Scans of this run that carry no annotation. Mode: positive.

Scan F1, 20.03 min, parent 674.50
    184.0749 <1.000>
    185.0787 <0.080>
    341.0244 <0.046>
    429.0874 <0.052>
    503.3093 <0.065>
    651.4397 <0.115>
    653.4509 <0.075>
    655.3991 <0.067>
    656.3978 <0.048>
    656.4905 <0.074>
    658.5198 <0.055>
    661.4073 <0.104>
    663.4402 <0.112>
    664.4445 <0.114>
    665.4265 <0.476>
    666.4482 <0.324>
    667.4550 <0.135>
    671.3639 <0.048>

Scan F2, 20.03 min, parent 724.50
    184.0738 <0.693>
    185.0753 <0.060>
    654.4219 <0.080>
    682.4595 <0.085>
    701.5560 <0.114>
    702.5436 <0.056>
    703.5746 <1.000>
    704.4285 <0.064>
    704.5806 <0.512>
    705.5779 <0.126>
    709.4489 <0.181>
    710.4517 <0.106>
    711.4434 <0.064>
    713.4959 <0.353>
    714.4966 <0.153>
    715.4977 <0.109>
    716.5098 <0.056>
    722.5112 <0.043>

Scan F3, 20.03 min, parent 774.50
    184.0715 <0.381>
    577.4750 <0.301>
    713.5030 <0.207>
    752.5025 <0.269>
    753.4589 <1.000>
    754.4780 <0.476>
    756.4474 <0.226>
    758.2212 <0.615>
    758.5600 <0.282>
    759.2255 <0.277>
    760.2253 <0.252>
    760.5328 <0.432>
    761.2103 <0.195>
    767.4857 <0.259>
    768.5027 <0.228>
    769.5389 <0.208>
    770.4720 <0.196>
    772.5257 <0.202>

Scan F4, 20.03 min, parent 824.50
    184.0721 <0.769>
    741.5314 <0.513>
    787.5182 <0.386>
    802.6066 <0.520>
    804.5486 <1.000>
    805.5902 <0.422>
    807.5618 <0.535>
    808.5711 <0.437>
    809.2662 <0.407>
    810.4925 <0.493>
    811.5215 <0.861>
    812.5434 <0.720>
    814.5757 <0.835>
    815.6281 <0.539>
    816.5732 <0.650>
    817.5842 <0.411>
    817.6412 <0.583>
    820.5995 <0.625>

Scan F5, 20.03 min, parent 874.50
    627.5305 <0.466>
    713.4860 <0.580>
    850.5820 <0.760>
    851.5642 <0.706>
    852.6014 <1.000>
    853.6000 <0.872>
    854.5661 <0.947>
    855.5546 <0.856>
    857.5649 <0.581>
    859.5157 <0.528>
    860.5861 <0.746>
    864.6343 <0.935>
    865.6313 <0.402>
    866.5693 <0.531>
    867.4828 <0.624>
    869.5539 <0.695>
    870.5389 <0.861>
    871.5461 <0.402>

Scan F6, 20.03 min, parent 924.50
    542.2581 <0.323>
    627.5433 <0.935>
    628.5344 <0.322>
    708.3788 <0.326>
    710.3568 <0.577>
    900.5808 <0.385>
    903.5217 <0.419>
    906.2673 <0.384>
    906.6709 <1.000>
    907.3018 <0.351>
    908.7021 <0.353>
    909.2687 <0.491>
    909.5598 <0.525>
    915.4995 <0.385>
    917.5024 <0.334>
    921.5284 <0.335>
    922.0264 <0.494>
    922.6486 <0.763>

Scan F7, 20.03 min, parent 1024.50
    562.3143 <0.478>
    588.3405 <0.661>
    683.1699 <0.410>
    713.5023 <0.938>
    974.0901 <0.436>
    1001.6989 <0.665>
    1004.5659 <0.663>
    1006.0609 <0.719>
    1006.6042 <0.499>
    1011.6897 <0.391>
    1012.6315 <0.447>
    1013.1237 <0.389>
    1014.8561 <1.000>
    1016.6814 <0.890>
    1017.5426 <0.503>
    1018.4573 <0.390>
    1019.5167 <0.390>
    1020.0818 <0.447>

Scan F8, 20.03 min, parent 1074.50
    588.3481 <1.000>
    682.4982 <0.350>
    713.5233 <0.522>
    741.5381 <0.437>
    1051.6022 <0.460>
    1051.7087 <0.518>
    1052.1130 <0.435>
    1053.5443 <0.580>
    1054.6903 <0.518>
    1058.7839 <0.436>
    1064.6188 <0.405>
    1065.6696 <0.438>
    1066.5878 <0.527>
    1067.6508 <0.352>
    1068.2897 <0.521>
    1068.6774 <0.435>
    1070.7067 <0.438>
    1072.5867 <0.759>

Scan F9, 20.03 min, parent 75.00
    51.0233 <0.032>
    53.0025 <0.177>
    53.0386 <0.086>
    55.0542 <0.039>
    59.0487 <1.000>
    60.0477 <0.077>
    61.0277 <0.043>
    65.0383 <0.039>
    69.0433 <0.155>
    70.0641 <0.058>
    72.0802 <0.044>

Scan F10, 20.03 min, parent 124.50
    55.0548 <0.173>
    58.0655 <0.896>
    59.0497 <1.000>
    59.0719 <0.242>
    65.0389 <0.568>
    72.0815 <0.377>
    73.0652 <0.679>
    79.0560 <0.163>
    91.0551 <0.224>
    93.0606 <0.177>
    107.0735 <0.227>
    108.0810 <0.198>
    114.0924 <0.165>
    115.0522 <0.228>
    118.0877 <0.984>
    121.0296 <0.663>
    121.0890 <0.153>
    122.0994 <0.153>

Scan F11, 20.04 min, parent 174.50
    55.0545 <0.108>
    59.0492 <0.155>
    73.0648 <0.192>
    93.0715 <0.173>
    102.0923 <0.134>
    115.0519 <0.108>
    133.0732 <0.106>
    135.0442 <0.135>
    135.1013 <0.236>
    149.0226 <0.383>
    156.0792 <0.119>
    158.0950 <0.183>
    158.1537 <1.000>
    159.1551 <0.156>
    161.0991 <0.110>
    163.0420 <0.213>
    166.0775 <0.130>
    171.1452 <0.121>

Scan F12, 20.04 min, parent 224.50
    57.0694 <0.158>
    69.0701 <0.117>
    115.0537 <0.117>
    121.0283 <0.166>
    129.0678 <0.163>
    145.0992 <0.178>
    149.0213 <1.000>
    158.0267 <0.134>
    159.0646 <0.238>
    173.0840 <0.166>
    177.0502 <0.139>
    177.1272 <0.145>
    205.1577 <0.969>
    206.1598 <0.262>
    207.1647 <0.139>
    217.1072 <0.182>
    219.1755 <0.331>
    220.1812 <0.287>

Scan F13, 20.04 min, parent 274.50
    57.0695 <0.037>
    149.0232 <1.000>
    150.0274 <0.110>
    205.0855 <0.069>
    256.2987 <0.044>

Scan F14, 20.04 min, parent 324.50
    147.0823 <0.237>
    183.1032 <0.139>
    197.9288 <0.429>
    211.2065 <0.369>
    229.2142 <0.134>
    281.2491 <0.196>
    282.2683 <0.132>
    285.2448 <1.000>
    286.2492 <0.195>
    293.8708 <0.121>
    300.3558 <0.220>
    301.1433 <0.241>
    303.2525 <0.373>
    304.3032 <0.274>
    309.2084 <0.170>
    317.1189 <0.473>
    321.1342 <0.123>
    321.9030 <0.119>

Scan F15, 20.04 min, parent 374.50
    96.9511 <0.221>
    129.0558 <0.271>
    149.0242 <1.000>
    163.0758 <0.278>
    197.9287 <0.176>
    199.9249 <0.734>
    201.9241 <0.199>
    295.8679 <0.191>
    323.8983 <0.234>
    331.2641 <0.369>
    341.0902 <0.187>
    349.2747 <0.284>
    351.2926 <0.181>
    351.9314 <0.393>
    355.0713 <0.214>
    363.3102 <0.198>
    368.3219 <0.176>
    371.3087 <0.288>

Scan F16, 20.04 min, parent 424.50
    185.1174 <0.364>
    331.2668 <0.381>
    371.2927 <0.627>
    373.2812 <0.373>
    387.3206 <0.373>
    389.3386 <1.000>
    393.3024 <0.381>
    397.2971 <0.385>
    401.3299 <0.532>
    405.2402 <0.495>
    406.2664 <0.489>
    409.3062 <0.412>
    411.3248 <0.362>
    413.3373 <0.831>
    414.3404 <0.488>
    415.2712 <0.375>
    419.3188 <0.377>
    421.3359 <0.447>

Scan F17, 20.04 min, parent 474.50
    341.0211 <0.382>
    411.3235 <0.421>
    413.3390 <0.512>
    427.3176 <0.522>
    429.0889 <0.340>
    429.3337 <0.551>
    431.3453 <0.521>
    441.3240 <0.359>
    445.1154 <0.492>
    445.3295 <0.602>
    447.3436 <0.808>
    449.3568 <0.608>
    459.3364 <0.341>
    461.3229 <0.356>
    463.3393 <1.000>
    464.3385 <0.456>
    465.3510 <0.658>
    466.3300 <0.757>

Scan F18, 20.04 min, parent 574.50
    104.1070 <0.126>
    184.0738 <0.287>
    473.3212 <0.125>
    496.4225 <0.128>
    517.3480 <0.113>
    532.3733 <0.107>
    550.3867 <1.000>
    550.6307 <0.279>
    551.3882 <0.664>
    552.3907 <0.249>
    557.3708 <0.120>
    559.4681 <0.187>
    561.4904 <0.109>
    562.3222 <0.133>
    563.3320 <0.206>
    567.3362 <0.237>
    570.4299 <0.133>
    572.3651 <0.151>

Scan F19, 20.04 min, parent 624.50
    355.0704 <0.757>
    459.2806 <0.319>
    600.4635 <0.458>
    601.4751 <0.333>
    605.3679 <0.403>
    607.3901 <0.365>
    609.4578 <0.330>
    610.1829 <1.000>
    611.1846 <0.623>
    611.3580 <0.407>
    612.1823 <0.608>
    613.3376 <0.274>
    615.4384 <0.626>
    616.4533 <0.309>
    617.4545 <0.371>
    619.4808 <0.445>
    621.3973 <0.885>
    622.3964 <0.396>

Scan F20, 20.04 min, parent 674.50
    184.0722 <1.000>
    185.0751 <0.072>
    429.0895 <0.075>
    651.4469 <0.055>
    652.4103 <0.057>
    653.4360 <0.123>
    655.3821 <0.076>
    656.4856 <0.061>
    657.4847 <0.067>
    659.3868 <0.074>
    661.4056 <0.065>
    662.4153 <0.094>
    663.4097 <0.061>
    664.4489 <0.129>
    665.4236 <0.430>
    666.4462 <0.289>
    667.4272 <0.083>
    668.4350 <0.071>

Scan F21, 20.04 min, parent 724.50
    184.0725 <0.744>
    185.0745 <0.065>
    654.4227 <0.077>
    682.4609 <0.084>
    683.4578 <0.041>
    701.5543 <0.134>
    702.5480 <0.066>
    703.5712 <1.000>
    704.4286 <0.054>
    704.5750 <0.518>
    705.4358 <0.039>
    705.5755 <0.170>
    709.4463 <0.187>
    710.4448 <0.077>
    713.4998 <0.326>
    714.5040 <0.171>
    715.4993 <0.102>
    716.5022 <0.059>

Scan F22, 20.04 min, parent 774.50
    184.0716 <0.582>
    577.4832 <0.501>
    578.4859 <0.198>
    752.4319 <0.413>
    752.5437 <0.220>
    753.4686 <1.000>
    754.4811 <0.449>
    755.4833 <0.422>
    758.2091 <0.401>
    758.5734 <0.339>
    759.2118 <0.291>
    760.2179 <0.243>
    760.5445 <0.506>
    766.5436 <0.250>
    767.5068 <0.404>
    770.5236 <0.320>
    771.4976 <0.250>
    772.5096 <0.195>

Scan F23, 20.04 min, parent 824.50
    184.0748 <1.000>
    741.5234 <0.420>
    800.5350 <0.395>
    802.5846 <0.447>
    803.4667 <0.489>
    803.6170 <0.532>
    804.4789 <0.449>
    804.6002 <0.448>
    805.5982 <0.511>
    809.4915 <0.501>
    810.5687 <0.366>
    811.5502 <0.449>
    814.5574 <0.400>
    815.5837 <0.484>
    817.5791 <0.514>
    820.5765 <0.611>
    820.6301 <0.349>
    821.6230 <0.369>

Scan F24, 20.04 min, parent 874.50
    713.4941 <0.447>
    850.5696 <0.604>
    851.5553 <0.455>
    852.5851 <0.688>
    853.4203 <0.458>
    853.5858 <0.753>
    854.5834 <1.000>
    855.5753 <0.887>
    859.5184 <0.690>
    861.4721 <0.493>
    861.5761 <0.576>
    863.4940 <0.510>
    864.6340 <0.992>
    865.6328 <0.544>
    869.4947 <0.513>
    870.5314 <0.481>
    871.5363 <0.479>
    872.5571 <0.877>

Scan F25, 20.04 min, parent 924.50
    627.5337 <0.950>
    628.5369 <0.776>
    692.3729 <0.812>
    694.3889 <0.836>
    708.3398 <0.800>
    740.3130 <0.552>
    741.5287 <0.732>
    768.3068 <0.789>
    901.5369 <1.000>
    905.3547 <0.535>
    906.6614 <0.882>
    907.6849 <0.610>
    908.6697 <0.540>
    908.7202 <0.614>
    909.5976 <0.738>
    912.5196 <0.783>
    913.5286 <0.761>
    920.5531 <0.593>

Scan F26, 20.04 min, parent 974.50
    112.8926 <0.398>
    588.3424 <0.497>
    710.3501 <0.403>
    826.2657 <0.538>
    846.2393 <0.463>
    900.2317 <0.477>
    953.5729 <0.497>
    954.3051 <0.437>
    956.5706 <0.935>
    957.5668 <0.550>
    958.1761 <0.604>
    958.5065 <0.438>
    962.5901 <0.415>
    963.4658 <0.658>
    963.7121 <0.494>
    966.6185 <1.000>
    969.7936 <0.440>
    970.4666 <0.442>

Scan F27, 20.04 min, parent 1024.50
    547.3259 <0.396>
    562.3027 <0.427>
    588.3302 <0.934>
    713.5011 <0.962>
    742.5291 <0.490>
    743.5316 <0.399>
    934.2088 <0.517>
    1003.5931 <0.638>
    1004.4853 <0.498>
    1005.0493 <0.497>
    1007.6450 <1.000>
    1008.1140 <0.711>
    1008.6118 <0.720>
    1010.5637 <0.427>
    1011.6235 <0.895>
    1014.4927 <0.464>
    1015.6382 <0.829>
    1021.7550 <0.541>

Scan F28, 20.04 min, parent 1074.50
    588.3439 <1.000>
    590.3464 <0.437>
    713.5057 <0.456>
    741.5171 <0.537>
    1053.7123 <0.609>
    1055.7172 <0.497>
    1056.6777 <0.442>
    1057.8273 <0.585>
    1058.6683 <0.442>
    1061.2030 <0.996>
    1064.7898 <0.443>
    1065.2277 <0.419>
    1065.4291 <0.503>
    1066.5139 <0.499>
    1067.6161 <0.445>
    1068.7797 <0.667>
    1070.6218 <0.698>
    1070.7427 <0.559>

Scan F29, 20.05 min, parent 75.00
    51.0208 <0.039>
    53.0011 <0.180>
    53.0363 <0.085>
    55.0542 <0.054>
    58.0266 <0.039>
    59.0484 <1.000>
    60.0512 <0.077>
    60.0789 <0.048>
    61.0272 <0.136>
    65.0363 <0.059>
    67.0402 <0.041>
    69.0434 <0.239>
    70.0647 <0.104>

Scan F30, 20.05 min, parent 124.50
    58.0645 <0.554>
    59.0484 <0.498>
    59.0701 <0.183>
    65.0376 <0.584>
    72.0799 <0.161>
    73.0645 <0.290>
    77.0366 <0.121>
    79.0528 <0.118>
    81.0607 <0.123>
    91.0540 <0.188>
    106.0627 <0.168>
    108.0783 <0.210>
    111.0833 <0.113>
    114.0899 <0.156>
    115.0552 <0.116>
    118.0841 <1.000>
    119.0841 <0.142>
    121.0292 <0.275>

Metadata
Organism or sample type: Homo sapiens
MS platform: TripleTOF 5600+
Study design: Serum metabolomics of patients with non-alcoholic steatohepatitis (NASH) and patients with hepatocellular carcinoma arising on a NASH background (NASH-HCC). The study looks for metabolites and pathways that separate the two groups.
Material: serum
Method: SWATH positive mode
Clinical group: NASH with hepatocellular carcinoma
Study: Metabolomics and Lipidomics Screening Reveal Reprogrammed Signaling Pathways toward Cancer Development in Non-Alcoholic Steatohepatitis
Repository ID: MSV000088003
